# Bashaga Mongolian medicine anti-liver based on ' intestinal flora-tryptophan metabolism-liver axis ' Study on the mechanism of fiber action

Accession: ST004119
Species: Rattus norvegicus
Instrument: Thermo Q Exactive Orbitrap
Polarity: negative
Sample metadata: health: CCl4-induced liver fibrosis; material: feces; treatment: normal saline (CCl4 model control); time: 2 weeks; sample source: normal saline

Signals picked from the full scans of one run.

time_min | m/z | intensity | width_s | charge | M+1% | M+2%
6.58 | 583.184 | 6.2e4 | 11 | - | - | -
6.58 | 623.165 | 5.6e4 | 15 | - | - | -
6.58 | 321.872 | 4.4e4 | 39 | - | - | -
6.58 | 241.886 | 4.3e4 | 74 | - | - | -
6.58 | 517.317 | 3.7e4 | 13 | - | - | -
6.58 | 296.851 | 3.5e4 | 37 | - | - | -
6.58 | 335.862 | 3.5e4 | 48 | - | - | -
6.58 | 396.788 | 3.1e4 | 22 | - | - | -
6.58 | 578.180 | 2.4e4 | 17 | - | - | -
6.58 | 215.993 | 1.3e4 | 15 | - | - | -
6.58 | 217.860 | 1.2e4 | 15 | - | - | -
6.61 | 308.864 | 2.3e5 | 122 | - | - | -
6.61 | 473.363 | 1.8e5 | 7 | - | - | -
6.61 | 279.233 | 1.7e5 | 7 | - | - | -
6.61 | 537.289 | 1.3e5 | 22 | 1 | 35 | -
6.61 | 249.149 | 1.0e5 | 9 | - | - | -
6.61 | 345.210 | 8.7e4 | 9 | - | - | -
6.61 | 487.306 | 4.6e4 | 26 | - | - | -
6.61 | 242.887 | 4.5e4 | 11 | - | - | -
6.61 | 208.077 | 3.5e4 | 15 | - | - | -
6.61 | 363.876 | 3.3e4 | 15 | - | - | -
6.61 | 138.018 | 2.7e4 | 15 | - | - | -
6.61 | 159.859 | 2.7e4 | 15 | - | - | -
6.61 | 465.322 | 2.7e4 | 13 | - | - | -
6.61 | 160.039 | 2.6e4 | 46 | - | - | -
6.61 | 249.892 | 2.3e4 | 20 | - | - | -
6.61 | 247.898 | 2.1e4 | 20 | - | - | -
6.61 | 299.919 | 1.2e4 | 17 | - | - | -
6.65 | 564.331 | 3.5e5 | 11 | - | - | -
6.65 | 209.948 | 1.5e5 | 81 | - | - | -
6.65 | 723.380 | 1.1e5 | 13 | - | - | -
6.65 | 415.270 | 7.8e4 | 13 | - | - | -
6.65 | 220.834 | 3.8e4 | 13 | - | - | -
6.65 | 299.730 | 3.6e4 | 15 | - | - | -
6.65 | 499.309 | 3.4e4 | 43 | - | - | -
6.65 | 259.878 | 3.0e4 | 22 | - | - | -
6.65 | 489.359 | 2.9e4 | 13 | - | - | -
6.65 | 148.942 | 2.6e4 | 24 | - | - | -
6.69 | 515.305 | 1.8e5 | 13 | 1 | 26 | -
6.69 | 526.315 | 1.5e5 | 7 | - | - | -
6.69 | 309.207 | 1.3e5 | 15 | - | - | -
6.69 | 187.928 | 6.2e4 | 96 | - | - | -
6.69 | 495.332 | 5.1e4 | 28 | - | - | -
6.69 | 333.207 | 4.4e4 | 9 | - | - | -
6.69 | 341.233 | 4.3e4 | 9 | - | - | -
6.69 | 191.928 | 3.9e4 | 13 | - | - | -
6.69 | 134.046 | 3.7e4 | 104 | - | - | -
6.69 | 552.724 | 1.9e4 | 13 | - | - | -
6.72 | 285.207 | 2.5e5 | 6 | - | - | -
6.72 | 485.327 | 2.2e5 | 9 | 1 | 28 | -
6.72 | 161.849 | 4.6e4 | 35 | - | - | -
6.72 | 735.444 | 4.1e4 | 15 | - | - | -
6.72 | 248.922 | 3.5e4 | 50 | - | - | -
6.72 | 355.249 | 2.9e4 | 13 | - | - | -
6.72 | 469.296 | 2.6e4 | 15 | - | - | -
6.76 | 457.332 | 2.4e5 | 11 | 1 | 27 | -
6.76 | 521.294 | 1.6e5 | 13 | 1 | 43 | -
6.76 | 132.899 | 9.6e4 | 15 | - | - | -
6.76 | 347.223 | 7.4e4 | 13 | - | - | -
6.76 | 434.267 | 7.1e4 | 9 | - | - | -
6.76 | 385.223 | 4.7e4 | 17 | - | - | -
6.76 | 449.291 | 4.1e4 | 11 | - | - | -
6.76 | 513.288 | 2.5e4 | 17 | - | - | -
6.76 | 451.306 | 1.9e4 | 17 | - | - | -
6.76 | 197.906 | 1.5e4 | 26 | - | - | -
6.79 | 449.244 | 3.4e5 | 9 | - | - | -
6.79 | 536.207 | 3.3e5 | 11 | - | - | -
6.79 | 135.970 | 2.9e5 | 11 | - | - | -
6.79 | 508.199 | 2.6e5 | 9 | - | - | -
6.79 | 489.215 | 2.0e5 | 9 | - | - | -
6.79 | 532.214 | 1.9e5 | 6 | - | - | -
6.79 | 521.243 | 1.4e5 | 9 | - | - | -
6.79 | 196.811 | 1.2e5 | 142 | - | - | -
6.79 | 500.278 | 1.2e5 | 11 | 1 | 34 | -
6.79 | 191.854 | 1.2e5 | 13 | - | - | -
6.79 | 454.281 | 1.2e5 | 6 | - | - | -
6.79 | 136.862 | 1.0e5 | 13 | - | - | -
6.79 | 179.841 | 1.0e5 | 9 | - | - | -
6.79 | 449.327 | 1.0e5 | 13 | - | - | -
6.79 | 475.247 | 9.3e4 | 9 | - | - | -
6.79 | 479.247 | 8.2e4 | 11 | - | - | -
6.79 | 105.959 | 6.6e4 | 41 | - | - | -
6.79 | 356.047 | 4.5e4 | 26 | - | - | -
6.79 | 115.039 | 2.1e4 | 46 | - | - | -
6.79 | 116.929 | 2.1e4 | 30 | - | - | -
6.83 | 523.310 | 3.8e5 | 15 | 1 | 29 | -
6.83 | 637.140 | 3.5e5 | 11 | - | - | -
6.83 | 518.147 | 2.7e5 | 9 | - | - | -
6.83 | 163.928 | 2.6e5 | 155 | - | - | -
6.83 | 337.205 | 2.5e5 | 9 | - | - | -
6.83 | 537.215 | 2.3e5 | 11 | - | - | -
6.83 | 559.197 | 2.0e5 | 9 | - | - | -
6.83 | 539.216 | 1.9e5 | 11 | - | - | -
6.83 | 481.181 | 1.8e5 | 9 | - | - | -
6.83 | 391.251 | 1.8e5 | 15 | - | - | -
6.83 | 162.019 | 1.6e5 | 307 | - | - | -
6.83 | 178.915 | 1.4e5 | 76 | - | - | -
6.83 | 551.304 | 1.4e5 | 17 | - | - | -
6.83 | 153.899 | 1.4e5 | 37 | - | - | -
6.83 | 468.033 | 1.3e5 | 9 | - | - | -
6.83 | 527.260 | 1.3e5 | 9 | - | - | -
6.83 | 470.030 | 1.2e5 | 9 | - | - | -
6.83 | 643.323 | 1.0e5 | 11 | - | - | -
6.83 | 123.901 | 9.5e4 | 111 | - | - | -
6.83 | 159.886 | 9.2e4 | 11 | - | - | -
6.83 | 605.202 | 8.1e4 | 9 | - | - | -
6.83 | 185.865 | 8.0e4 | 9 | - | - | -
6.83 | 177.844 | 7.9e4 | 35 | - | - | -
6.83 | 166.891 | 7.2e4 | 87 | - | - | -
6.83 | 579.330 | 6.6e4 | 28 | - | - | -
6.83 | 137.891 | 6.2e4 | 13 | - | - | -
6.83 | 146.024 | 5.5e4 | 39 | - | - | -
6.83 | 357.228 | 5.1e4 | 15 | - | - | -
6.83 | 170.870 | 4.6e4 | 15 | - | - | -
6.83 | 134.896 | 3.9e4 | 13 | - | - | -
6.83 | 635.416 | 2.6e4 | 26 | - | - | -
6.83 | 178.923 | 2.5e4 | 65 | - | - | -
6.83 | 463.284 | 2.3e4 | 35 | - | - | -
6.87 | 489.194 | 3.3e5 | 9 | 1 | 40 | -
6.87 | 435.275 | 2.7e5 | 11 | - | - | -
6.87 | 910.617 | 2.5e5 | 11 | - | - | -
6.87 | 425.246 | 1.7e5 | 7 | - | - | -
6.87 | 482.252 | 1.1e5 | 15 | - | - | -
6.87 | 269.212 | 7.8e4 | 15 | - | - | -
6.87 | 126.880 | 2.8e4 | 15 | - | - | -
6.90 | 457.257 | 2.4e5 | 9 | - | - | -
6.90 | 277.181 | 2.2e5 | 15 | 1 | 13 | -
6.90 | 293.212 | 1.5e5 | 13 | 1 | 22 | -
6.90 | 706.398 | 1.0e5 | 9 | - | - | -
6.90 | 377.106 | 9.6e4 | 9 | - | - | -
6.90 | 438.022 | 8.1e4 | 7 | - | - | -
6.90 | 143.938 | 7.6e4 | 70 | - | - | -
6.90 | 440.019 | 6.8e4 | 7 | - | - | -
6.90 | 494.252 | 6.8e4 | 9 | - | - | -
6.90 | 190.014 | 6.3e4 | 198 | - | - | -
6.90 | 415.178 | 5.2e4 | 11 | - | - | -
6.90 | 129.018 | 3.1e4 | 52 | - | - | -
6.90 | 505.315 | 3.0e4 | 15 | - | - | -
6.90 | 177.091 | 2.2e4 | 20 | - | - | -
6.94 | 487.343 | 9.6e4 | 9 | - | - | -
6.94 | 383.241 | 3.6e4 | 9 | - | - | -
6.94 | 521.348 | 2.7e4 | 17 | - | - | -
6.98 | 309.207 | 2.1e5 | 11 | - | - | -
6.98 | 535.273 | 1.6e5 | 20 | 1 | 31 | -
6.98 | 298.734 | 2.9e4 | 15 | - | - | -
6.98 | 337.876 | 2.4e4 | 11 | - | - | -
7.01 | 509.297 | 9.1e4 | 9 | - | - | -
7.01 | 450.263 | 6.5e4 | 9 | - | - | -
7.01 | 521.269 | 5.2e4 | 9 | - | - | -
7.01 | 341.233 | 5.2e4 | 15 | - | - | -
7.01 | 275.906 | 4.4e4 | 13 | - | - | -
7.01 | 332.174 | 3.1e4 | 9 | - | - | -
7.01 | 234.158 | 2.6e4 | 15 | - | - | -
7.01 | 363.876 | 2.4e4 | 17 | - | - | -
7.01 | 394.890 | 1.2e4 | 15 | - | - | -
7.05 | 457.333 | 2.9e5 | 9 | 1 | 34 | -
7.05 | 473.327 | 2.6e5 | 11 | 1 | 35 | -
7.05 | 363.221 | 2.4e5 | 11 | - | - | -
7.05 | 392.263 | 1.1e5 | 9 | - | - | -
7.05 | 229.180 | 3.6e4 | 15 | - | - | -
7.05 | 355.849 | 2.9e4 | 11 | - | - | -
7.05 | 241.793 | 2.7e4 | 28 | - | - | -
7.05 | 138.018 | 2.6e4 | 15 | - | - | -
7.05 | 145.050 | 2.1e4 | 28 | - | - | -
7.05 | 494.790 | 1.9e4 | 13 | - | - | -
7.08 | 521.294 | 3.0e5 | 11 | 1 | 33 | -
7.08 | 601.247 | 1.3e5 | 9 | 1 | 39 | -
7.08 | 489.322 | 8.7e4 | 9 | - | - | -
7.08 | 237.149 | 8.5e4 | 9 | - | - | -
7.08 | 482.789 | 8.4e4 | 61 | - | - | -
7.08 | 325.854 | 8.2e4 | 65 | - | - | -
7.08 | 472.833 | 5.3e4 | 20 | - | - | -
7.08 | 484.274 | 4.4e4 | 9 | - | - | -
7.08 | 218.868 | 3.6e4 | 24 | - | - | -
7.08 | 234.855 | 3.4e4 | 17 | - | - | -
7.08 | 182.918 | 3.4e4 | 11 | - | - | -
7.08 | 290.854 | 2.5e4 | 17 | - | - | -
7.08 | 390.870 | 2.1e4 | 11 | - | - | -
7.08 | 401.088 | 2.0e4 | 22 | - | - | -
7.08 | 293.741 | 1.2e4 | 11 | - | - | -
7.12 | 324.846 | 3.4e5 | 26 | - | - | -
7.12 | 295.228 | 2.4e5 | 9 | - | - | -
7.12 | 481.263 | 1.8e5 | 11 | - | - | -
7.12 | 297.827 | 1.2e5 | 70 | - | - | -
7.12 | 314.817 | 9.6e4 | 54 | - | - | -
7.12 | 554.719 | 7.7e4 | 20 | - | - | -
7.12 | 433.296 | 7.5e4 | 9 | - | - | -
7.12 | 498.784 | 7.4e4 | 24 | - | - | -
7.12 | 424.783 | 7.4e4 | 35 | - | - | -
7.12 | 217.865 | 6.1e4 | 17 | - | - | -
7.12 | 305.861 | 6.0e4 | 26 | - | - | -
7.12 | 341.836 | 4.7e4 | 20 | - | - | -
7.12 | 476.776 | 4.2e4 | 17 | - | - | -
7.12 | 493.353 | 4.2e4 | 11 | - | - | -
7.12 | 404.846 | 4.2e4 | 15 | - | - | -
7.12 | 479.301 | 4.1e4 | 9 | - | - | -
7.12 | 259.878 | 4.0e4 | 13 | - | - | -
7.12 | 306.868 | 3.1e4 | 22 | - | - | -
7.12 | 316.815 | 2.8e4 | 11 | - | - | -
7.12 | 459.312 | 2.7e4 | 17 | - | - | -
